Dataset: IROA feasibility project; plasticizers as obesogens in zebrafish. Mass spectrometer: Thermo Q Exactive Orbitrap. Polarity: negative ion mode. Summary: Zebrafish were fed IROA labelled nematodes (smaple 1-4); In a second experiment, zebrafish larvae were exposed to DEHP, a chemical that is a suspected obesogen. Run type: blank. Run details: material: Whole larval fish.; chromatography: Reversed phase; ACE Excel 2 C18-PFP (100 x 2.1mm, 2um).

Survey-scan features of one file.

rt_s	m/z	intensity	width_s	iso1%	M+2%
662	431.229	2.4e4	3	22	-
663	180.030	1.8e4	3	-	-
664	152.035	2.1e4	5	-	-
665	129.976	9.2e4	30	-	-
665	397.221	1.3e5	3	22	-
665	439.246	3.0e4	4	26	42
665	365.210	3.4e4	2	16	30
665	465.207	2.0e4	3	26	-
666	449.277	1.2e5	4	27	6
666	104.954	7.9e4	31	-	-
666	299.186	2.4e4	3	29	-
666	241.145	3.2e4	2	10	-
666	403.270	3.0e4	4	27	-
666	256.191	2.9e4	2	10	-
666	90.998	2.7e4	13	-	-
667	84.990	1.8e4	30	-	-
667	251.128	1.7e4	3	-	-
667	179.071	6.4e4	3	-	-
667	215.164	4.8e4	2	14	-
667	247.058	1.8e4	3	-	-
668	180.079	5.0e4	3	-	-
668	281.137	1.7e4	2	-	-
668	213.149	1.3e5	3	13	-
668	114.990	3.9e4	83	-	-
669	92.025	7.5e4	6	-	-
669	190.051	3.2e4	3	8	-
669	307.130	6.1e4	3	19	4
669	452.921	2.8e4	29	-	-
669	232.914	2.4e4	30	-	-
670	140.986	7.2e4	83	-	-
670	90.998	2.7e4	7	-	-
670	240.059	1.4e5	3	-	-
670	241.055	7.8e4	2	13	-
670	223.028	9.3e4	3	-	-
670	285.065	4.4e4	3	25	7
670	275.037	2.6e4	3	-	-
670	85.004	1.3e5	11	-	-
671	301.166	3.9e4	2	19	-
671	265.143	2.1e4	3	-	-
671	356.132	5.7e4	2	20	-
671	139.999	3.2e4	2	-	-
672	281.002	3.4e4	7	-	-
672	231.931	1.9e4	31	-	-
672	197.990	2.0e4	6	-	-
672	285.170	1.8e4	2	-	-
672	112.989	5.6e4	11	-	-
672	197.021	4.5e4	7	-	-
673	237.075	9.3e4	3	11	-
673	92.007	8.3e4	17	-	-
673	125.097	6.2e4	3	11	-
673	211.134	3.7e4	3	8	-
674	299.186	8.9e4	3	17	-
674	100.961	2.0e4	30	-	-
675	112.998	6.5e4	4	3	-
675	113.989	9.5e4	84	-	-
676	92.025	7.4e4	12	-	-
676	91.030	2.0e4	31	-	-
677	227.129	1.0e5	3	15	-
677	255.160	2.0e4	3	-	-
678	146.939	1.0e5	84	-	-
678	119.947	4.4e4	30	-	-
678	287.185	3.1e4	5	21	-
678	171.066	1.3e5	3	13	-
678	356.132	5.8e4	2	15	-
679	447.135	4.4e4	3	20	-
679	199.097	4.3e4	4	14	-
679	135.971	4.6e4	30	-	-
679	256.939	3.4e4	3	17	80
679	83.036	1.7e4	17	-	-
680	187.134	4.5e4	2	12	-
680	192.946	2.3e4	3	-	-
680	112.989	5.7e4	5	-	-
680	144.961	4.5e4	3	-	-
681	190.928	1.2e5	83	-	-
681	384.936	3.7e4	29	-	-
681	229.144	1.7e4	3	-	-
681	290.198	1.9e4	10	-	-
681	514.894	1.7e4	29	-	-
682	243.160	2.2e4	3	-	-
682	248.960	1.5e5	30	6	-
682	316.947	7.7e4	29	-	-
682	112.998	6.5e4	9	-	-
682	112.989	5.6e4	2	-	-
682	185.118	2.9e4	2	-	-
682	238.931	4.4e4	29	-	-
682	306.919	3.9e4	29	-	-
682	520.909	1.8e4	29	-	-
682	112.955	1.7e4	28	-	-
682	197.963	3.5e4	13	-	-
682	374.906	1.8e4	29	-	-
682	343.260	1.8e4	2	-	-
683	180.900	1.7e4	30	-	-
684	146.966	4.2e4	30	-	-
684	94.980	1.9e4	27	-	-
684	116.025	4.3e4	83	-	-
684	130.041	2.3e4	42	-	-
684	239.129	2.0e4	1	-	-
684	271.192	1.7e4	2	-	-
684	468.087	4.8e4	1	-	-
684	152.035	2.8e4	5	-	-
